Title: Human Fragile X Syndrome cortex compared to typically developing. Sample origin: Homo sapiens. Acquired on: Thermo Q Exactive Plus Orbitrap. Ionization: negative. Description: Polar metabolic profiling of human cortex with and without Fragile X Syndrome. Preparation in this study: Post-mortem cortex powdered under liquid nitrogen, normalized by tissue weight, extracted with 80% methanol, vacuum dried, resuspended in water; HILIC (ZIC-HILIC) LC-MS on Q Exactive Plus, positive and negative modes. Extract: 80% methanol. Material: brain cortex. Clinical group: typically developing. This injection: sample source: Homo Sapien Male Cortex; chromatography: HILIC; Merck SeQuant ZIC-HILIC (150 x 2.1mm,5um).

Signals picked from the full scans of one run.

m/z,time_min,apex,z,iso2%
166.078,4.78,5.5e4,-,-
461.190,4.78,4.7e4,1,-
129.102,4.78,4.3e4,-,-
164.057,4.78,4.1e4,-,-
96.055,4.78,4.0e4,-,-
114.018,4.78,3.4e4,-,-
203.093,4.78,3.2e4,-,-
99.019,4.78,3.1e4,-,-
164.003,4.78,3.0e4,-,-
143.107,4.81,2.5e5,-,-
148.006,4.81,2.0e5,-,-
164.063,4.81,1.2e5,-,-
129.018,4.81,1.0e5,-,-
392.078,4.81,7.1e4,-,-
718.029,4.81,6.5e4,3,-
175.115,4.81,4.8e4,-,-
112.039,4.81,4.3e4,-,-
153.091,4.81,3.7e4,-,-
169.061,4.81,3.4e4,-,-
338.037,4.81,3.3e4,-,-
305.037,4.81,3.5e4,-,-
156.066,4.83,1.1e5,-,-
351.133,4.83,9.0e4,1,-
431.179,4.83,9.0e4,1,-
165.068,4.83,6.9e4,-,-
204.064,4.83,6.8e4,-,-
258.008,4.83,5.2e4,-,-
165.018,4.83,4.3e4,-,-
452.105,4.83,3.9e4,1,-
126.030,4.83,3.6e4,-,-
166.017,4.85,3.4e5,1,-
265.044,4.85,1.9e5,-,-
170.996,4.85,1.8e5,-,-
430.123,4.85,9.7e4,1,5
569.254,4.85,6.3e4,1,-
180.066,4.85,5.6e4,-,-
152.034,4.85,4.6e4,-,-
413.168,4.85,4.2e4,1,-
417.163,4.88,2.9e5,1,-
110.024,4.88,1.2e5,-,-
433.106,4.88,1.2e5,-,-
144.066,4.88,8.6e4,-,-
200.056,4.88,8.6e4,-,-
198.113,4.88,5.8e4,-,-
123.901,4.88,4.6e4,-,-
112.016,4.88,4.2e4,-,-
432.109,4.88,3.9e4,-,-
281.019,4.88,3.9e4,-,-
708.684,4.88,3.7e4,-,-
509.218,4.88,3.7e4,-,-
131.053,4.88,3.6e4,-,-
125.000,4.88,3.5e4,-,-
140.034,4.88,3.4e4,-,-
144.029,4.88,3.1e4,-,-
487.132,4.90,3.2e5,1,-
434.142,4.90,3.2e5,1,5
121.028,4.90,2.9e5,-,-
494.122,4.90,1.1e5,-,-
481.194,4.90,9.3e4,-,-
119.049,4.90,7.1e4,-,-
555.239,4.90,6.0e4,1,-
296.100,4.90,5.1e4,-,-
424.017,4.90,4.4e4,-,-
509.114,4.90,4.4e4,1,-
103.998,4.90,4.3e4,-,-
422.088,4.90,4.0e4,-,-
90.970,4.90,3.4e4,-,-
74.992,4.90,3.3e4,-,-
583.270,4.90,3.2e4,-,-
135.044,4.92,2.8e5,-,-
163.039,4.92,2.0e5,-,-
196.028,4.92,1.2e5,-,-
78.958,4.92,9.1e4,-,-
454.150,4.92,5.4e4,1,-
537.247,4.92,3.0e4,-,-
84.950,4.95,3.4e5,-,-
145.051,4.95,1.1e5,-,-
188.986,4.95,8.0e4,-,-
157.051,4.95,7.3e4,-,-
427.125,4.95,4.1e4,-,-
416.168,4.95,3.7e4,-,-
918.986,4.95,3.7e4,-,-
146.060,4.95,3.1e4,-,-
448.104,4.95,3.0e4,-,-
322.092,4.95,1.3e5,-,-
425.014,4.97,1.0e5,-,-
107.024,4.97,5.1e4,-,-
124.050,4.97,5.0e4,-,-
162.957,4.97,4.4e4,-,-
182.988,4.97,3.9e4,-,-
245.078,5.00,1.1e5,1,-
189.131,5.00,5.0e4,-,-
718.362,5.00,4.2e4,-,-
100.039,5.00,4.1e4,-,-
339.071,5.00,3.9e4,-,-
279.068,5.00,1.7e5,-,-
401.083,5.02,1.6e5,1,-
447.174,5.02,1.2e5,1,-
288.090,5.02,1.1e5,-,-
404.131,5.02,6.2e4,-,-
96.968,5.02,5.7e4,-,-
278.072,5.02,5.7e4,-,-
443.140,5.02,3.6e4,-,-
84.008,5.02,3.5e4,-,-
488.200,5.02,3.2e4,-,-
340.084,5.04,2.0e5,-,-
133.050,5.04,6.3e4,-,-
717.694,5.04,4.8e4,-,-
197.005,5.04,4.6e4,-,-
200.061,5.04,4.6e4,-,-
480.113,5.04,4.2e4,-,-
390.116,5.04,3.3e4,-,-
229.052,5.05,4.5e4,-,-
123.044,5.07,2.0e5,-,-
126.904,5.07,4.9e4,-,-
348.093,5.07,3.5e4,-,-
232.924,5.07,3.1e4,-,-
437.068,5.07,1.4e5,-,-
380.105,5.07,1.0e5,1,-
333.094,5.07,4.3e4,-,-
559.104,5.07,3.4e4,1,-
315.034,5.09,1.1e5,1,-
281.114,5.09,4.8e4,-,-
406.093,5.09,3.3e4,1,-
167.034,5.12,7.4e4,-,-
206.049,5.12,7.0e4,-,-
222.044,5.12,6.0e4,-,-
436.072,5.12,5.1e4,-,-
220.178,5.12,4.4e4,-,-
162.957,5.12,4.4e4,-,-
276.102,5.12,3.9e4,-,-
451.147,5.12,3.7e4,-,-
331.162,5.12,3.6e4,-,-
254.134,5.12,3.5e4,-,-
97.149,5.12,3.3e4,-,-
94.029,5.12,3.0e4,-,-
337.016,5.12,3.3e4,-,-
244.130,5.14,3.3e5,-,-
110.999,5.14,6.2e4,-,-
144.044,5.14,4.2e4,-,-
467.047,5.14,4.1e4,-,-
188.049,5.14,4.1e4,-,-
331.114,5.14,3.5e4,-,-
438.070,5.14,3.3e4,-,-
374.157,5.14,3.8e4,-,-
253.131,5.16,2.7e5,-,-
343.095,5.16,7.6e4,1,-
745.837,5.16,4.6e4,-,-
149.986,5.16,4.4e4,-,-
279.099,5.16,4.0e4,-,-
126.091,5.16,3.9e4,-,-
190.064,5.16,3.4e4,-,-
348.057,5.16,3.3e4,-,-
89.014,5.19,2.7e5,-,-
187.032,5.19,1.2e5,-,-
258.079,5.19,8.9e4,-,-
301.152,5.19,5.8e4,1,-
134.978,5.19,5.4e4,-,-
361.125,5.19,4.4e4,-,-
609.094,5.19,3.4e4,-,-
346.119,5.21,1.3e5,-,-
263.023,5.21,5.4e4,-,-
125.000,5.21,4.3e4,-,-
217.119,5.21,4.2e4,-,-
199.097,5.21,4.0e4,-,-
134.022,5.21,3.9e4,-,-
262.087,5.21,3.8e4,-,-
158.016,5.21,3.7e4,-,-
234.956,5.22,5.4e4,-,-
261.099,5.23,3.8e4,-,-
320.044,5.24,7.1e4,-,-
121.028,5.26,3.1e5,-,-
309.026,5.26,1.9e5,1,38
78.958,5.26,1.1e5,-,-
365.098,5.26,9.1e4,-,-
185.154,5.26,7.3e4,-,-
197.045,5.26,7.3e4,-,-
117.035,5.26,7.2e4,-,-
154.050,5.26,6.2e4,-,-
116.034,5.26,6.0e4,-,-
336.899,5.26,3.8e4,-,-
185.117,5.26,3.6e4,-,-
227.092,5.26,3.2e4,-,-
71.012,5.28,3.5e5,-,-
250.039,5.28,2.1e5,1,-
451.073,5.28,1.7e5,1,-
190.050,5.28,1.6e5,-,-
213.008,5.28,1.4e5,-,-
171.067,5.28,1.3e5,-,-
148.051,5.28,1.3e5,-,-
223.028,5.28,1.1e5,-,-
130.040,5.28,1.1e5,-,-
357.058,5.28,1.1e5,-,-
207.077,5.28,9.3e4,-,-
98.023,5.28,9.3e4,-,-
172.986,5.28,8.8e4,-,-
191.019,5.28,7.2e4,-,-
281.126,5.28,7.2e4,1,-
366.963,5.28,5.9e4,-,-
245.133,5.28,4.5e4,-,-
